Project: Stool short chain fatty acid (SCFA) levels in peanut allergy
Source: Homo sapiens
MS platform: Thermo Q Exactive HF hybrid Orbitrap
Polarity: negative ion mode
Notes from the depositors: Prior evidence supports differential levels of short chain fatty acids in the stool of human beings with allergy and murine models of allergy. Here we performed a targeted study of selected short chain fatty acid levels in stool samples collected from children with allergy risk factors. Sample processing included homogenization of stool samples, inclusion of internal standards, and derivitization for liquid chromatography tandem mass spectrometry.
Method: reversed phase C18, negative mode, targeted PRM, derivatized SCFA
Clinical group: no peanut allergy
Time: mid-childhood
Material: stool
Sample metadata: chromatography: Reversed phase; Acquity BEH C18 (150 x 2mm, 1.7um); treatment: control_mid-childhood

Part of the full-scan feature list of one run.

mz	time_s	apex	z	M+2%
288.1216	352	2.5e4	-	-
324.1215	352	2.4e4	-	-
342.1321	352	2.1e4	-	-
258.1108	352	2.0e4	-	-
150.0299	352	2.0e4	-	-
233.1153	352	1.9e4	-	-
332.1116	352	1.8e4	-	-
225.0546	352	1.7e4	-	-
221.0788	352	1.6e4	-	-
194.0102	353	3.3e4	-	-
195.9765	353	2.2e4	-	-
174.0508	353	1.7e4	-	-
174.8864	353	2.2e4	-	-
238.0580	353	1.9e4	-	-
313.1169	353	1.7e4	-	-
275.1264	353	2.3e4	-	-
161.0549	353	2.0e4	-	-
429.1206	353	1.9e4	-	-
261.8510	353	1.7e4	-	-
293.9668	353	2.7e4	-	-
154.9273	353	1.9e4	-	-
199.0756	353	1.9e4	-	-
235.9442	354	3.3e4	-	-
213.0705	354	2.4e4	-	-
180.0519	354	2.3e4	-	-
214.1094	354	1.9e4	-	-
297.0007	354	4.8e4	-	-
182.0881	354	3.1e4	-	-
295.0527	354	4.4e4	-	-
154.0692	354	3.6e4	-	-
153.0518	354	3.2e4	-	-
199.0385	354	2.3e4	-	-
222.0517	354	2.2e4	-	-
284.1266	354	2.1e4	-	-
233.9843	354	1.9e4	-	-
226.9271	354	1.7e4	-	-
191.0191	355	4.0e4	-	-
257.0527	355	3.9e4	-	-
281.1084	355	2.8e4	-	-
314.1373	355	2.1e4	-	-
267.0737	355	2.1e4	-	-
200.1655	355	2.0e4	-	-
173.0227	355	1.8e4	-	-
340.1165	355	1.8e4	-	-
204.0354	355	1.7e4	-	-
409.9859	355	4.8e4	-	-
299.0011	355	3.9e4	-	-
163.9073	355	3.9e4	-	-
395.1592	355	2.8e4	-	-
186.0434	355	2.3e4	-	-
204.9341	355	2.2e4	-	-
303.9955	355	2.1e4	-	-
293.9821	355	3.0e4	-	-
240.0624	355	2.5e4	-	-
282.0925	355	2.3e4	-	-
281.0893	355	2.2e4	-	-
228.0624	355	2.0e4	-	-
318.9220	355	2.0e4	-	-
187.0385	355	1.9e4	-	-
176.0934	355	1.9e4	-	-
236.9263	355	3.5e4	-	-
295.0433	355	3.2e4	-	-
311.0565	355	2.7e4	-	-
295.9823	355	2.6e4	-	-
378.9187	355	2.3e4	-	-
275.8797	355	2.2e4	-	-
254.1047	356	2.8e4	-	-
392.1409	356	2.4e4	-	-
255.0735	356	2.3e4	-	-
294.0846	356	2.2e4	-	-
272.1155	356	2.2e4	-	-
279.0847	356	2.1e4	-	-
292.0247	356	2.1e4	-	-
295.0949	356	1.9e4	-	-
277.0943	356	1.9e4	-	-
199.0465	356	1.7e4	-	-
273.0744	356	1.6e4	-	-
343.0064	356	2.8e4	-	-
221.0788	356	2.8e4	-	-
171.9570	356	2.7e4	-	-
283.0684	356	2.6e4	-	-
179.0693	356	2.4e4	-	-
193.0362	356	2.2e4	-	-
176.9596	356	2.1e4	-	-
170.8700	356	1.9e4	-	-
200.1659	356	1.9e4	-	-
330.0945	356	3.7e4	-	-
217.8652	356	3.5e4	-	-
321.9409	356	3.5e4	-	-
236.0528	356	3.3e4	-	-
224.0866	356	2.5e4	-	-
243.0813	356	2.5e4	-	-
227.7933	356	2.3e4	-	-
426.1020	356	2.1e4	-	-
323.9379	356	2.1e4	-	-
338.9795	356	4.0e4	-	-
406.9672	356	3.1e4	-	-
292.0342	356	2.7e4	-	-
206.0758	356	2.0e4	-	-
284.0899	357	3.2e4	-	-
208.9341	357	3.2e4	-	-
170.0118	357	1.9e4	-	-
339.1324	357	1.7e4	-	-
179.0647	357	3.7e4	-	-
172.0711	357	2.2e4	-	-
182.9209	357	3.8e4	-	-
191.9296	357	2.4e4	-	-
291.0849	357	2.3e4	-	-
150.9459	357	2.0e4	-	-
308.1000	358	2.0e4	-	-
288.1216	358	1.9e4	-	-
284.1266	358	1.8e4	-	-
215.1046	358	1.7e4	-	-
217.9615	358	1.8e4	-	-
300.9022	358	1.6e4	-	-
214.0386	358	1.5e4	-	-
257.8191	358	2.7e4	-	-
154.9226	358	1.5e4	-	-
288.9366	359	2.0e4	-	-
265.1055	359	1.7e4	-	-
325.1168	359	2.3e4	-	-
212.9824	359	1.6e4	-	-
161.0547	359	1.5e4	-	-
191.9305	359	2.0e4	-	-
165.0549	359	1.9e4	-	-
265.9106	359	1.9e4	-	-
247.9236	359	1.5e4	-	-
186.0435	359	1.5e4	-	-
331.1162	360	2.5e4	-	-
261.0994	360	2.4e4	-	-
304.1165	360	2.0e4	-	-
296.1001	360	2.0e4	-	-
251.0897	360	1.9e4	-	-
251.1049	360	1.8e4	-	-
295.1057	360	1.7e4	-	-
337.1170	360	1.5e4	-	-
222.0782	360	1.6e4	-	-
182.9209	360	2.4e4	-	-
189.9233	360	1.6e4	-	-
151.0139	360	1.6e4	-	-
187.0812	360	1.4e4	-	-
246.9420	360	2.7e4	-	-
194.9880	360	1.4e4	-	-
174.0301	361	2.9e4	-	-
263.0787	361	2.4e4	-	-
230.0781	361	2.0e4	-	-
242.0786	361	1.9e4	-	-
294.0845	361	1.8e4	-	-
231.0630	361	1.5e4	-	-
266.8826	361	1.6e4	-	-
215.0784	361	1.8e4	-	-
296.0902	361	1.7e4	-	-
229.9369	361	1.5e4	-	-
279.1100	361	1.5e4	-	-
188.9122	361	1.3e4	-	-
331.9326	362	1.6e4	-	-
163.0254	362	2.4e4	-	-
238.0733	362	2.3e4	-	-
240.1000	362	2.1e4	-	-
275.1264	362	2.1e4	-	-
303.0850	362	1.8e4	-	-
228.0523	362	1.8e4	-	-
197.0577	362	1.7e4	-	-
313.1168	362	1.4e4	-	-
204.9342	363	1.5e4	-	-
158.0562	363	2.8e4	-	-
211.0620	363	2.8e4	-	-
172.0714	363	2.1e4	-	-
295.1060	363	2.1e4	-	-
255.0735	363	2.1e4	-	-
332.1114	363	1.9e4	-	-
309.1220	363	1.9e4	-	-
273.0743	363	1.7e4	-	-
327.1325	363	1.7e4	-	-
326.1372	363	1.6e4	-	-
358.1272	363	1.5e4	-	-
197.0464	363	1.5e4	-	-
335.1113	363	1.5e4	-	-
249.1105	363	2.1e4	-	-
265.1056	363	2.0e4	-	-
210.0628	363	2.0e4	-	-
226.9945	363	1.8e4	-	-
212.9824	363	1.7e4	-	-
325.1168	363	1.7e4	-	-
228.9633	363	1.5e4	-	-
258.1108	363	1.8e4	-	-
229.9369	363	1.4e4	-	-
163.8965	363	1.4e4	-	-
255.8220	364	2.5e4	-	-
339.1324	364	1.7e4	-	-
194.0453	364	1.4e4	-	-
245.0681	365	2.3e4	-	-
340.1165	365	2.2e4	-	-
342.1321	365	1.9e4	-	-
208.0625	365	1.6e4	-	-
277.0943	365	1.5e4	-	-
216.0128	365	1.4e4	-	-
205.9659	365	1.3e4	-	-
215.0338	365	1.8e4	-	-
163.0252	365	1.8e4	-	-
192.0602	365	1.7e4	-	-
249.0631	365	1.7e4	-	-
222.0783	365	1.6e4	-	-
197.0825	365	1.5e4	-	-
279.1000	365	1.5e4	-	-
337.1170	365	1.4e4	-	-
331.9325	365	1.4e4	-	-
264.1005	365	1.3e4	-	-
292.8724	365	1.3e4	-	-
248.8998	365	1.2e4	-	-
234.9116	365	1.6e4	-	-
160.8918	365	1.5e4	-	-
201.8015	365	1.4e4	-	-
220.1465	365	1.4e4	-	-
195.0671	365	1.3e4	-	-
157.0246	366	1.2e4	-	-
326.1008	367	1.3e4	-	-
265.8899	367	1.6e4	-	-
154.8976	367	1.2e4	-	-
190.8878	367	1.5e4	-	-
266.8827	367	1.4e4	-	-
163.8965	367	1.3e4	-	-
268.8798	367	1.2e4	-	-
243.9468	367	1.1e4	-	-
163.9405	367	1.1e4	-	-
169.8328	367	1.2e4	-	-
189.9232	367	1.2e4	-	-
331.9326	367	1.1e4	-	-
341.0892	368	2.2e4	-	-
238.0580	368	1.5e4	-	-
163.0254	368	2.5e4	-	-
211.0468	368	2.1e4	-	-
233.9845	368	2.1e4	-	-
358.1272	368	1.9e4	-	-
266.1161	368	1.8e4	-	-
295.0950	368	1.7e4	-	-
217.0919	368	1.5e4	-	-
332.1115	368	1.5e4	-	-
267.0735	368	1.3e4	-	-
196.0358	368	1.3e4	-	-
167.8358	368	2.0e4	-	-
160.8918	368	1.6e4	-	-
378.9186	368	1.5e4	-	-
328.9038	369	1.5e4	-	-
170.8701	369	1.5e4	-	-
245.0681	369	1.9e4	-	-
154.9227	369	1.5e4	-	-
228.9633	369	1.5e4	-	-
220.1465	369	1.3e4	-	-
360.1318	369	2.6e4	-	-
290.1009	369	2.0e4	-	-
199.0387	369	1.9e4	-	-
251.0899	369	1.8e4	-	-
191.9304	369	1.8e4	-	-
273.0743	369	1.7e4	-	-
326.1373	369	1.7e4	-	-
228.0523	369	1.7e4	-	-
294.1210	369	1.6e4	-	-
230.0782	369	1.5e4	-	-
215.0338	369	1.5e4	-	-
216.0624	369	1.4e4	-	-
202.1093	369	1.4e4	-	-
186.0436	370	1.7e4	-	-
314.1373	370	1.6e4	-	-
326.1008	370	1.4e4	-	-
351.1325	370	1.4e4	-	-
241.0104	370	1.3e4	-	-
275.1264	370	2.0e4	-	-
313.1168	370	1.9e4	-	-
188.0673	370	1.8e4	-	-
279.0847	370	1.7e4	-	-
265.1056	370	1.6e4	-	-
257.0894	370	1.5e4	-	-
257.9581	370	1.3e4	-	-
267.0735	370	1.2e4	-	-
182.0927	370	1.2e4	-	-
241.8919	370	2.0e4	-	-
355.1275	370	1.4e4	-	-
365.8837	371	3.1e4	-	-
265.9106	371	2.4e4	-	-
232.9443	371	1.8e4	-	-
265.8900	371	1.6e4	-	-
187.9282	371	1.6e4	-	-
182.9210	371	2.3e4	-	-
175.0272	371	1.5e4	-	-
323.1375	371	1.4e4	-	-
162.0188	371	1.6e4	-	-
191.9304	372	1.7e4	-	-
204.9345	372	1.3e4	-	-
328.9039	372	1.3e4	-	-
300.9022	372	1.4e4	-	-
349.9375	372	1.3e4	-	-
168.9885	372	3.1e4	-	-
172.0717	372	1.5e4	-	-
228.0624	372	1.3e4	-	-
159.9809	373	1.8e4	-	-
152.0013	373	1.5e4	-	-
273.0742	373	1.5e4	-	-
187.0717	373	2.7e4	-	-
299.1262	373	2.4e4	-	-
171.0305	373	2.1e4	-	-
307.1161	373	2.1e4	-	-
206.0758	373	1.9e4	-	-
275.1264	373	1.9e4	-	-
277.0944	373	1.8e4	-	-
251.0898	373	1.8e4	-	-
199.0834	373	1.7e4	-	-
249.0740	373	1.7e4	-	-
322.1162	373	1.6e4	-	-
327.1325	373	1.6e4	-	-
260.0901	373	1.6e4	-	-
238.0580	373	1.6e4	-	-
200.0227	373	1.5e4	-	-
150.0299	373	1.5e4	-	-
268.0843	373	1.4e4	-	-
326.1373	373	1.4e4	-	-
286.0948	373	2.5e4	-	-
283.1057	373	2.4e4	-	-
180.0519	373	2.4e4	-	-
221.0788	373	2.4e4	-	-
188.0652	373	2.3e4	-	-
242.0788	373	2.2e4	-	-
265.0845	373	2.2e4	-	-
214.1094	373	2.1e4	-	-
184.0357	373	2.0e4	-	-
178.0808	373	2.0e4	-	-
342.1321	373	2.0e4	-	-
255.0735	373	2.0e4	-	-
251.1050	373	1.9e4	-	-
209.1039	373	1.9e4	-	-
313.1170	373	1.9e4	-	-
308.0999	373	1.9e4	-	-
228.0523	373	1.8e4	-	-
344.1113	373	1.7e4	-	-
254.0791	373	1.7e4	-	-
279.0848	373	1.7e4	-	-
279.1001	373	1.7e4	-	-
332.1115	373	1.7e4	-	-
265.1057	373	1.7e4	-	-
279.1102	373	1.7e4	-	-
310.1162	373	1.6e4	-	-
212.9825	373	1.6e4	-	-
343.1273	373	1.5e4	-	-
160.0144	373	1.4e4	-	-
229.0577	373	1.4e4	-	-
346.1270	373	1.4e4	-	-
151.0140	373	1.4e4	-	-
205.0839	374	2.6e4	-	-
185.0674	374	1.5e4	-	-
215.0338	374	1.5e4	-	-
227.9665	374	1.5e4	-	-
226.9273	374	1.5e4	-	-
328.9040	374	1.5e4	-	-
163.0256	375	2.0e4	-	-
187.0386	375	1.5e4	-	-
154.9227	375	1.5e4	-	-
268.8798	375	1.5e4	-	-
300.9022	375	1.4e4	-	-
259.0012	375	1.3e4	-	-
353.8961	375	2.7e4	-	-
263.0788	375	1.9e4	-	-
289.9368	375	1.7e4	-	-
247.9236	375	1.7e4	-	-
190.8878	375	1.4e4	-	-
170.8700	375	1.8e4	-	-
337.1171	375	1.6e4	-	-
187.9282	375	1.5e4	-	-
156.0769	375	1.5e4	-	-
228.0624	375	1.4e4	-	-
206.0930	375	1.4e4	-	-
204.9341	376	1.7e4	-	-
266.0784	376	3.2e4	-	-
265.8900	376	1.5e4	-	-
229.9368	376	1.2e4	-	-
191.9297	376	1.9e4	-	-
238.0579	376	1.7e4	-	-
209.9350	376	1.3e4	-	-
212.9788	377	3.7e4	-	-
180.0601	377	2.1e4	-	-
195.0671	377	1.3e4	-	-
353.1473	377	2.4e4	-	-
340.1164	377	2.1e4	-	-
234.9115	377	1.6e4	-	-
192.0601	378	1.7e4	-	-
309.1219	378	2.0e4	-	-
156.0769	378	1.8e4	-	-
296.0900	378	1.7e4	-	-
308.1267	378	1.7e4	-	-
208.0625	378	1.7e4	-	-
290.1260	378	1.7e4	-	-
244.1203	378	1.6e4	-	-
202.1093	378	1.5e4	-	-
294.1209	378	1.4e4	-	-
151.0139	378	1.3e4	-	-
186.0435	378	1.7e4	-	-
241.0498	378	1.6e4	-	-
173.0227	378	1.5e4	-	-
229.0577	378	1.4e4	-	-
190.0140	378	1.4e4	-	-
197.0464	379	1.7e4	-	-
